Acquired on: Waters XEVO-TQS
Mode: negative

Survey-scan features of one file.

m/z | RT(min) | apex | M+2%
451.390 | 2.02 | 5.0e7 | -
451.454 | 2.02 | 4.6e7 | -
437.947 | 2.02 | 1.9e7 | -
510.025 | 2.02 | 1.5e7 | -
437.627 | 2.02 | 1.2e7 | -
162.609 | 2.02 | 1.2e7 | -
510.409 | 2.02 | 1.2e7 | -
438.139 | 2.06 | 2.2e7 | -
437.883 | 2.06 | 2.1e7 | -
438.331 | 2.06 | 2.1e7 | -
438.203 | 2.06 | 2.0e7 | -
438.075 | 2.06 | 1.9e7 | -
438.267 | 2.06 | 1.8e7 | -
437.755 | 2.06 | 1.8e7 | -
438.523 | 2.06 | 1.2e7 | -
424.120 | 2.11 | 2.9e7 | -
423.864 | 2.11 | 2.9e7 | -
423.928 | 2.11 | 2.7e7 | -
424.248 | 2.11 | 2.7e7 | -
424.184 | 2.11 | 2.6e7 | -
423.992 | 2.11 | 2.5e7 | -
423.736 | 2.11 | 2.3e7 | -
423.800 | 2.11 | 2.2e7 | -
424.440 | 2.11 | 2.0e7 | -
424.376 | 2.11 | 1.8e7 | -
423.608 | 2.11 | 1.7e7 | -
424.504 | 2.11 | 1.4e7 | -
162.865 | 2.24 | 1.1e7 | -
182.904 | 2.68 | 2.3e7 | -
182.968 | 2.68 | 2.2e7 | -
182.776 | 2.68 | 2.1e7 | -
182.840 | 2.68 | 2.0e7 | -
182.712 | 2.68 | 2.0e7 | -
182.584 | 2.68 | 1.9e7 | -
182.648 | 2.68 | 1.8e7 | -
183.032 | 2.68 | 1.7e7 | -
183.160 | 2.68 | 1.4e7 | -
182.520 | 2.68 | 1.3e7 | -
209.984 | 2.72 | 4.9e7 | -
209.920 | 2.72 | 4.8e7 | -
209.856 | 2.72 | 4.5e7 | -
209.792 | 2.72 | 4.3e7 | -
209.664 | 2.72 | 4.2e7 | -
210.048 | 2.72 | 3.9e7 | -
209.728 | 2.72 | 3.8e7 | -
210.112 | 2.72 | 3.6e7 | -
209.600 | 2.72 | 3.6e7 | -
209.536 | 2.72 | 3.5e7 | -
210.176 | 2.72 | 3.2e7 | -
210.240 | 2.72 | 2.5e7 | -
209.472 | 2.72 | 2.5e7 | -
197.564 | 2.72 | 2.0e7 | -
209.408 | 2.72 | 1.9e7 | -
210.304 | 2.72 | 1.7e7 | -
183.096 | 2.72 | 1.5e7 | -
197.372 | 2.72 | 1.4e7 | -
195.964 | 2.72 | 1.4e7 | -
199.933 | 2.72 | 1.3e7 | -
211.905 | 2.72 | 1.3e7 | -
197.308 | 2.72 | 1.2e7 | -
209.344 | 2.72 | 1.1e7 | -
199.485 | 2.72 | 1.1e7 | -
210.881 | 2.72 | 1.1e7 | -
197.821 | 2.77 | 2.4e7 | -
197.692 | 2.77 | 2.3e7 | -
197.885 | 2.77 | 2.2e7 | -
197.756 | 2.77 | 2.1e7 | -
197.949 | 2.77 | 2.1e7 | -
197.628 | 2.77 | 2.0e7 | -
195.708 | 2.77 | 2.0e7 | -
195.836 | 2.77 | 1.9e7 | -
195.772 | 2.77 | 1.9e7 | -
195.452 | 2.77 | 1.8e7 | -
195.644 | 2.77 | 1.8e7 | -
195.900 | 2.77 | 1.8e7 | -
195.580 | 2.77 | 1.7e7 | -
197.500 | 2.77 | 1.6e7 | -
198.013 | 2.77 | 1.6e7 | -
195.516 | 2.77 | 1.5e7 | -
197.436 | 2.77 | 1.5e7 | -
195.388 | 2.77 | 1.2e7 | -
196.028 | 2.77 | 1.2e7 | -
199.805 | 2.77 | 1.2e7 | -
198.077 | 2.77 | 1.2e7 | -
199.869 | 2.77 | 1.2e7 | -
199.549 | 2.77 | 1.1e7 | -
195.324 | 2.77 | 1.1e7 | -
199.741 | 2.77 | 1.1e7 | -
179.318 | 2.81 | 1.1e7 | -
178.806 | 2.86 | 1.6e7 | -
179.254 | 2.86 | 1.2e7 | -
255.310 | 2.86 | 1.1e7 | -
255.438 | 2.86 | 1.1e7 | -
255.630 | 2.86 | 1.1e7 | -
178.934 | 2.94 | 1.7e7 | -
179.190 | 2.94 | 1.4e7 | -
178.870 | 3.12 | 1.5e7 | -
178.998 | 3.12 | 1.4e7 | -
178.678 | 3.12 | 1.3e7 | -
178.742 | 3.16 | 1.3e7 | -
